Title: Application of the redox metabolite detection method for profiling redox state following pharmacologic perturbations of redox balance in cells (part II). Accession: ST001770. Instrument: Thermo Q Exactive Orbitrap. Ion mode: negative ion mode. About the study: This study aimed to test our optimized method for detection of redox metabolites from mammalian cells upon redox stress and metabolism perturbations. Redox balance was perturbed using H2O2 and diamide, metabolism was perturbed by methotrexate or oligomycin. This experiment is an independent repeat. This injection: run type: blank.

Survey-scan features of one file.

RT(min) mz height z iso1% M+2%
1.84 259.106 2.0e4 - - -
1.84 297.280 2.0e4 - - -
1.84 403.265 1.9e4 - - -
1.84 239.093 1.9e4 - - -
1.84 691.555 1.7e4 - - -
1.84 330.895 1.5e4 - - -
1.84 327.218 1.5e4 - - -
1.84 267.066 1.5e4 - - -
1.84 325.157 1.4e4 - - -
1.86 274.003 2.9e4 - - -
1.88 215.129 3.2e4 - - -
1.88 93.018 2.7e4 - - -
1.88 119.035 2.6e4 - - -
1.88 305.973 2.5e4 - - -
1.88 255.160 2.4e4 - - -
1.88 336.900 2.0e4 - - -
1.88 363.092 2.0e4 - - -
1.88 311.223 1.9e4 - - -
1.88 316.141 1.9e4 - - -
1.88 454.318 1.9e4 - - -
1.88 323.169 1.7e4 - - -
1.88 89.043 1.7e4 - - -
1.88 273.135 1.7e4 - - -
1.88 295.207 1.6e4 - - -
1.88 309.280 1.5e4 - - -
1.88 356.282 1.5e4 - - -
1.88 354.879 1.4e4 - - -
1.88 379.882 1.4e4 - - -
1.90 299.027 2.7e4 - - -
1.91 126.020 2.9e4 - - -
1.91 266.929 2.7e4 - - -
1.91 226.109 2.6e4 - - -
1.91 295.265 2.4e4 - - -
1.91 239.202 2.4e4 - - -
1.91 423.222 2.2e4 - - -
1.91 254.076 2.0e4 - - -
1.91 334.226 1.9e4 - - -
1.91 309.146 1.8e4 - - -
1.91 257.176 1.8e4 - - -
1.91 233.191 1.7e4 - - -
1.91 299.187 1.5e4 - - -
1.91 285.135 1.5e4 - - -
1.91 297.171 1.3e4 - - -
1.95 311.296 3.0e4 - - -
1.95 169.135 3.0e4 - - -
1.95 273.076 2.9e4 - - -
1.95 105.056 2.9e4 - - -
1.95 125.900 2.8e4 - - -
1.95 226.181 2.5e4 - - -
1.95 228.161 2.3e4 - - -
1.95 223.109 2.3e4 - - -
1.95 353.201 2.2e4 - - -
1.95 224.166 2.2e4 - - -
1.95 255.124 2.1e4 - - -
1.95 307.213 2.1e4 - - -
1.95 291.160 2.0e4 - - -
1.95 429.323 1.9e4 - - -
1.95 245.140 1.9e4 - - -
1.95 268.925 1.9e4 - - -
1.95 468.987 1.8e4 - - -
1.95 237.150 1.5e4 - - -
1.99 82.049 3.1e4 - - -
1.99 113.036 2.8e4 - - -
1.99 163.040 2.8e4 - - -
1.99 82.030 2.8e4 - - -
1.99 343.213 2.7e4 - - -
1.99 181.087 2.5e4 - - -
1.99 153.031 2.5e4 - - -
1.99 247.170 2.1e4 - - -
1.99 261.134 1.9e4 - - -
1.99 236.079 1.5e4 - - -
1.99 305.213 1.5e4 - - -
1.99 298.914 1.4e4 - - -
2.02 151.077 2.9e4 - - -
2.02 125.061 2.8e4 - - -
2.02 140.072 2.6e4 - - -
2.02 243.124 2.0e4 - - -
2.02 337.050 2.0e4 - - -
2.02 341.206 1.9e4 - - -
2.02 235.182 1.8e4 - - -
2.02 258.921 1.8e4 - - -
2.02 266.152 1.8e4 - - -
2.02 505.209 1.7e4 - - -
2.02 373.064 1.6e4 - - -
2.02 312.914 1.6e4 - - -
2.02 329.234 1.5e4 - - -
2.02 423.234 1.4e4 - - -
2.02 239.093 1.4e4 - - -
2.02 242.104 1.3e4 - - -
2.04 225.161 1.6e4 - - -
2.06 186.934 2.9e4 - - -
2.06 211.098 2.7e4 - - -
2.06 159.030 2.3e4 - - -
2.06 423.183 2.2e4 - - -
2.06 243.180 1.9e4 - - -
2.06 305.973 1.8e4 - - -
2.06 336.869 1.6e4 - - -
2.06 309.207 1.6e4 - - -
2.10 227.072 3.1e4 - - -
2.10 215.093 2.9e4 - - -
2.10 178.096 2.6e4 - - -
2.10 141.021 2.2e4 - - -
2.10 403.265 1.6e4 - - -
2.10 330.896 1.5e4 - - -
2.10 339.327 1.4e4 - - -
2.11 514.285 2.9e4 - - -
2.13 149.995 2.8e4 - - -
2.13 284.868 2.7e4 - - -
2.13 234.150 2.6e4 - - -
2.13 227.165 2.4e4 - - -
2.13 299.149 2.3e4 - - -
2.13 158.073 2.2e4 - - -
2.13 248.080 2.1e4 - - -
2.13 320.896 2.1e4 - - -
2.13 213.067 2.1e4 - - -
2.13 298.247 1.9e4 - - -
2.13 226.926 1.9e4 - - -
2.13 386.183 1.8e4 - - -
2.13 367.947 1.8e4 - - -
2.13 315.894 1.6e4 - - -
2.13 330.922 1.6e4 - - -
2.13 377.143 1.5e4 - - -
2.13 237.871 1.4e4 - - -
2.13 315.057 1.4e4 - - -
2.15 252.091 1.9e4 - - -
2.17 162.894 2.9e4 - - -
2.17 133.014 2.5e4 - - -
2.17 192.103 2.5e4 - - -
2.17 240.144 2.4e4 - - -
2.17 315.255 2.4e4 - - -
2.17 227.093 2.3e4 - - -
2.17 146.000 2.2e4 - - -
2.17 228.161 2.2e4 - - -
2.17 397.199 1.8e4 - - -
2.17 327.218 1.8e4 - - -
2.17 261.134 1.8e4 - - -
2.17 139.015 1.8e4 - - -
2.17 337.206 1.7e4 - - -
2.17 223.109 1.7e4 - - -
2.17 239.067 1.7e4 - - -
2.17 260.849 1.6e4 - - -
2.17 522.323 1.6e4 - - -
2.17 243.124 1.6e4 - - -
2.17 353.216 1.6e4 - - -
2.17 258.921 1.4e4 - - -
2.20 247.170 2.4e4 - - -
2.20 255.160 2.2e4 - - -
2.20 365.178 1.7e4 - - -
2.20 263.165 1.7e4 - - -
2.20 315.182 1.7e4 - - -
2.20 243.088 1.5e4 - - -
2.20 241.108 1.5e4 - - -
2.20 150.963 1.4e4 - - -
2.20 323.169 1.4e4 - - -
2.20 328.156 1.4e4 - - -
2.24 243.160 2.8e4 - - -
2.24 213.113 2.7e4 - - -
2.24 101.981 2.7e4 - - -
2.24 156.067 2.7e4 - - -
2.24 116.035 2.6e4 - - -
2.24 221.182 2.3e4 - - -
2.24 182.989 2.3e4 - - -
2.24 126.092 2.3e4 - - -
2.24 226.109 2.2e4 - - -
2.24 321.108 1.7e4 - - -
2.24 233.103 1.7e4 - - -
2.24 237.150 1.4e4 - - -
2.28 224.166 2.2e4 - - -
2.28 266.929 2.2e4 - - -
2.28 216.934 2.1e4 - - -
2.28 167.108 2.1e4 - - -
2.28 264.909 1.3e4 - - -
2.30 225.161 1.9e4 - - -
2.31 80.012 2.7e4 - - -
2.31 213.077 2.5e4 - - -
2.31 354.879 2.2e4 - - -
2.31 118.009 2.1e4 - - -
2.31 90.010 1.8e4 - - -
2.31 330.895 1.4e4 - - -
2.33 316.140 1.7e4 - - -
2.35 215.129 3.1e4 - - -
2.35 201.077 3.0e4 - - -
2.35 200.958 2.5e4 - - -
2.35 135.030 2.3e4 - - -
2.35 134.986 2.1e4 - - -
2.35 231.176 2.1e4 - - -
2.35 308.058 1.7e4 - - -
2.35 372.067 1.6e4 - - -
2.35 371.967 1.5e4 - - -
2.35 256.927 1.4e4 - - -
2.39 146.000 2.4e4 - - -
2.39 268.071 1.9e4 - - -
2.39 327.986 1.8e4 - - -
2.39 276.901 1.8e4 - - -
2.39 291.025 1.8e4 - - -
2.39 137.987 1.7e4 - - -
2.39 360.888 1.4e4 - - -
2.42 140.072 2.5e4 - - -
2.42 305.973 1.6e4 - - -
2.42 113.036 1.6e4 - - -
2.42 89.043 1.6e4 - - -
2.42 235.182 1.4e4 - - -
2.42 454.318 1.4e4 - - -
2.46 188.093 2.9e4 - - -
2.46 186.115 2.5e4 - - -
2.46 182.964 2.4e4 - - -
2.46 423.222 2.1e4 - - -
2.46 339.327 1.6e4 - - -
2.46 283.192 1.5e4 - - -
2.46 320.896 1.4e4 - - -
2.50 105.056 2.5e4 - - -
2.50 236.079 2.3e4 - - -
2.50 355.099 2.0e4 - - -
2.50 341.207 1.6e4 - - -
2.50 224.907 1.6e4 - - -
2.50 329.234 1.5e4 - - -
2.50 239.165 1.4e4 - - -
2.53 492.871 2.4e4 - - -
2.53 213.067 2.2e4 - - -
2.53 251.149 2.1e4 - - -
2.53 241.181 2.0e4 - - -
2.53 133.014 2.0e4 - - -
2.53 313.910 2.0e4 - - -
2.53 403.265 1.8e4 - - -
2.53 224.028 1.6e4 - - -
2.53 328.156 1.5e4 - - -
2.57 146.926 2.9e4 - - -
2.57 109.942 2.5e4 - - -
2.57 240.871 2.4e4 - - -
2.57 213.077 2.3e4 - - -
2.57 248.080 2.1e4 - - -
2.57 97.030 2.0e4 - - -
2.57 242.104 1.9e4 - - -
2.57 371.967 1.8e4 - - -
2.57 299.149 1.8e4 - - -
2.57 395.152 1.8e4 - - -
2.57 235.155 1.8e4 - - -
2.57 283.191 1.5e4 - - -
2.57 285.271 1.4e4 - - -
2.57 297.280 1.4e4 - - -
2.57 293.143 1.3e4 - - -
2.61 323.169 1.8e4 - - -
2.61 295.207 1.7e4 - - -
2.61 386.183 1.7e4 - - -
2.61 325.157 1.6e4 - - -
2.61 156.140 1.5e4 - - -
2.61 233.191 1.5e4 - - -
2.61 226.109 1.4e4 - - -
2.61 522.323 1.3e4 - - -
2.62 243.124 1.4e4 - - -
2.64 135.030 3.0e4 - - -
2.64 126.092 2.3e4 - - -
2.64 298.247 1.9e4 - - -
2.64 267.066 1.8e4 - - -
2.64 186.115 1.7e4 - - -
2.64 254.076 1.6e4 - - -
2.64 241.108 1.5e4 - - -
2.64 327.954 1.4e4 - - -
2.68 194.952 2.8e4 - - -
2.68 354.879 2.2e4 - - -
2.68 101.981 2.1e4 - - -
2.68 320.896 2.0e4 - - -
2.68 401.292 2.0e4 - - -
2.68 353.201 2.0e4 - - -
2.68 298.914 1.7e4 - - -
2.68 266.151 1.6e4 - - -
2.68 332.174 1.5e4 - - -
2.68 365.177 1.4e4 - - -
2.68 396.027 1.4e4 - - -
2.68 239.165 1.4e4 - - -
2.68 328.017 1.4e4 - - -
2.71 227.093 3.0e4 - - -
2.71 207.103 2.8e4 - - -
2.71 133.014 2.4e4 - - -
2.71 158.073 2.3e4 - - -
2.71 126.020 2.2e4 - - -
2.71 238.870 1.9e4 - - -
2.71 416.842 1.7e4 - - -
2.71 255.124 1.7e4 - - -
2.71 363.092 1.6e4 - - -
2.71 226.181 1.5e4 - - -
2.75 86.025 2.5e4 - - -
2.75 167.071 2.1e4 - - -
2.75 330.895 2.0e4 - - -
2.75 178.096 1.8e4 - - -
2.75 139.040 1.8e4 - - -
2.75 305.995 1.4e4 - - -
2.77 257.240 2.2e4 - - -
2.79 381.204 2.9e4 - - -
2.79 429.323 2.1e4 - - -
2.79 113.036 2.1e4 - - -
2.79 258.921 1.8e4 - - -
2.79 323.169 1.5e4 - - -
2.82 187.134 2.4e4 - - -
2.82 295.207 2.0e4 - - -
2.82 241.181 1.9e4 - - -
2.82 299.099 1.7e4 - - -
2.82 379.882 1.6e4 - - -
2.82 166.062 1.4e4 - - -
2.82 283.191 1.4e4 - - -
2.82 231.175 1.4e4 - - -
2.82 255.124 1.4e4 - - -
2.86 192.103 3.1e4 - - -
2.86 135.030 2.5e4 - - -
2.86 267.161 2.5e4 - - -
2.86 152.072 2.4e4 - - -
2.86 134.036 2.2e4 - - -
2.86 259.107 2.0e4 - - -
2.86 242.104 1.6e4 - - -
2.86 311.223 1.6e4 - - -
2.86 228.161 1.5e4 - - -
2.86 352.895 1.5e4 - - -
2.90 105.056 2.5e4 - - -
2.90 235.182 2.4e4 - - -
2.90 356.997 2.1e4 - - -
2.90 266.151 1.8e4 - - -
2.90 248.080 1.7e4 - - -
2.90 168.103 1.6e4 - - -
2.90 156.895 1.5e4 - - -
2.90 79.957 1.4e4 - - -
2.90 321.107 1.4e4 - - -
2.93 125.024 2.2e4 - - -
2.93 116.035 2.2e4 - - -
2.93 271.228 2.2e4 - - -
2.93 213.113 2.1e4 - - -
2.93 86.025 2.0e4 - - -
2.93 223.109 1.6e4 - - -
2.93 423.234 1.6e4 - - -
2.93 363.091 1.5e4 - - -
2.93 260.929 1.4e4 - - -
2.93 299.149 1.4e4 - - -
2.95 291.025 1.4e4 - - -
2.97 80.012 3.1e4 - - -
2.97 262.145 2.6e4 - - -
2.97 215.129 2.6e4 - - -
2.97 416.843 2.5e4 - - -
2.97 197.166 2.5e4 - - -
2.97 183.139 2.3e4 - - -
2.97 139.040 2.1e4 - - -
2.97 372.068 2.0e4 - - -
2.97 316.141 1.7e4 - - -
2.97 100.040 1.7e4 - - -
2.97 221.182 1.7e4 - - -
2.97 371.967 1.6e4 - - -
3.01 167.108 2.7e4 - - -
3.01 197.082 2.7e4 - - -
3.01 158.944 2.4e4 - - -
3.01 251.148 2.0e4 - - -
3.01 288.887 2.0e4 - - -
3.01 397.199 1.9e4 - - -
3.01 379.882 1.8e4 - - -
3.01 243.124 1.8e4 - - -
3.01 240.059 1.7e4 - - -
3.01 102.064 1.6e4 - - -
3.01 353.216 1.6e4 - - -
3.01 305.972 1.5e4 - - -
3.01 238.870 1.5e4 - - -
3.01 320.896 1.5e4 - - -
3.04 93.018 2.8e4 - - -
3.04 241.108 1.9e4 - - -
3.04 328.017 1.5e4 - - -
3.04 256.927 1.5e4 - - -
3.04 423.184 1.5e4 - - -
3.04 297.280 1.3e4 - - -
3.08 131.036 3.1e4 - - -
3.08 82.030 2.6e4 - - -
3.08 336.868 2.5e4 - - -
3.08 134.986 2.2e4 - - -
3.08 309.102 2.1e4 - - -
3.08 111.009 2.1e4 - - -
3.08 126.092 2.0e4 - - -
3.08 165.056 1.7e4 - - -
3.08 386.183 1.7e4 - - -
3.08 255.240 1.7e4 - - -
3.08 488.877 1.6e4 - - -
3.08 283.192 1.5e4 - - -
3.08 312.902 1.4e4 - - -
3.08 351.162 1.4e4 - - -
3.12 215.093 2.7e4 - - -
3.12 186.115 2.6e4 - - -
3.12 266.929 2.5e4 - - -
3.12 262.145 2.1e4 - - -
3.12 316.141 1.8e4 - - -
3.12 462.994 1.8e4 - - -
3.12 183.066 1.7e4 - - -
3.12 237.150 1.7e4 - - -
3.12 294.912 1.6e4 - - -
3.12 250.152 1.6e4 - - -
3.12 352.895 1.5e4 - - -
3.15 406.903 3.1e4 - - -
3.15 213.077 2.4e4 - - -
3.15 135.030 2.3e4 - - -
3.15 225.161 2.2e4 - - -
3.15 211.098 2.0e4 - - -
3.15 93.001 1.9e4 - - -
3.15 259.107 1.7e4 - - -
3.15 231.088 1.6e4 - - -
3.15 229.072 1.4e4 - - -
3.15 305.995 1.4e4 - - -
3.15 189.077 1.4e4 - - -
